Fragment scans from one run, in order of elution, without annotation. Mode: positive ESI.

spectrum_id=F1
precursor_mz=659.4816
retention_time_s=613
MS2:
158.9143   6
226.9497   6
273.1722   5
291.1968   5
301.2036   15
377.2392   5
590.4966   6
591.3377   5
591.4932   100
592.4113   7
592.4966   53
593.5075   9
657.3652   4
END

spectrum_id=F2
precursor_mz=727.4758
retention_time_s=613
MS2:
122.9890   5
156.9873   5
158.9622   10
226.9522   12
453.3257   5
473.9568   5
591.3442   10
591.3937   11
591.4937   100
592.3646   5
592.4054   9
592.4951   43
593.5000   6
613.4752   4
685.3580   12
685.4313   54
686.3724   8
686.4205   26
687.4558   4
725.6031   7
END

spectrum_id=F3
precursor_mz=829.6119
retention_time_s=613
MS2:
109.1026   10
195.1485   5
197.0751   5
216.9157   15
218.9130   9
221.0796   5
226.9520   46
233.9244   6
241.1058   6
247.1281   6
253.1235   6
284.9077   7
319.2233   10
352.8995   12
353.0497   6
362.9273   9
420.8852   7
519.3615   7
523.3761   5
534.3799   7
545.3392   6
591.5020   15
592.5017   10
627.4468   5
627.4999   13
693.5308   6
759.5640   6
825.6230   5
826.6006   7
826.6497   5
827.5682   10
827.6398   23
829.6152   100
END

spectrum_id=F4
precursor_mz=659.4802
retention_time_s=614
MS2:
200.9538   6
218.9162   5
226.9555   9
591.4013   11
591.4870   100
592.4956   36
593.4922   11
END

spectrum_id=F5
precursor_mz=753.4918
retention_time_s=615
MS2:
158.9624   9
388.2742   25
389.2816   8
405.2511   5
617.3792   10
617.5068   100
618.5106   35
619.4712   4
619.5134   7
END

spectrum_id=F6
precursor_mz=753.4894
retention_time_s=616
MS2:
158.9662   14
388.2836   40
389.2839   6
405.2666   5
617.3524   4
617.5123   100
618.5145   44
619.5234   6
END

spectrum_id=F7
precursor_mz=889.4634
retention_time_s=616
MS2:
158.9643   34
226.9513   100
227.9558   5
294.9396   5
887.6902   12
END

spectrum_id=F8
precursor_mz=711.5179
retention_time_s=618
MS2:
158.9624   5
200.9491   12
226.9550   10
302.9392   4
327.2135   8
362.2728   5
643.5262   100
644.3651   4
644.5297   36
645.5394   17
709.3311   4
709.5373   4
END

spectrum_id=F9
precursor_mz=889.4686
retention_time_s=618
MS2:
158.9660   40
226.9132   7
226.9501   100
270.9877   5
294.9292   6
317.1649   5
591.4093   4
617.5001   5
632.4863   5
885.6330   4
885.7153   9
886.6884   10
887.5587   5
887.7092   38
END

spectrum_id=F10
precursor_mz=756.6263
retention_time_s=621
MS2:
158.9423   4
158.9631   5
183.0651   7
226.9537   8
341.2035   17
342.2000   4
373.2399   5
388.2145   7
388.2809   100
389.2799   21
390.2875   6
405.2610   20
406.2631   4
485.1726   6
505.3476   5
617.5133   47
618.5113   37
619.5185   5
620.5267   4
753.5413   5
756.6204   60
END

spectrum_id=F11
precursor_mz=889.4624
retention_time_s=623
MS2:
158.9640   42
226.9509   100
227.9496   8
294.9354   8
323.2176   8
617.4878   8
885.6891   11
886.5948   5
886.6697   8
886.7469   8
887.6766   26
END

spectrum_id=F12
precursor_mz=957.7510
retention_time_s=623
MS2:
158.9370   4
158.9639   37
226.9534   100
227.9582   7
294.9402   19
617.5017   4
954.6319   4
954.6839   4
954.7339   7
955.6757   11
955.7576   19
END

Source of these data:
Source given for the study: animalia
Mass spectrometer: maXis
Preparation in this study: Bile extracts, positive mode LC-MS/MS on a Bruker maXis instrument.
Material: bile
Method: positive mode LC-MS/MS, maXis
Study: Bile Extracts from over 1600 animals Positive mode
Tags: Bile Acids, Animals, Bile Salts
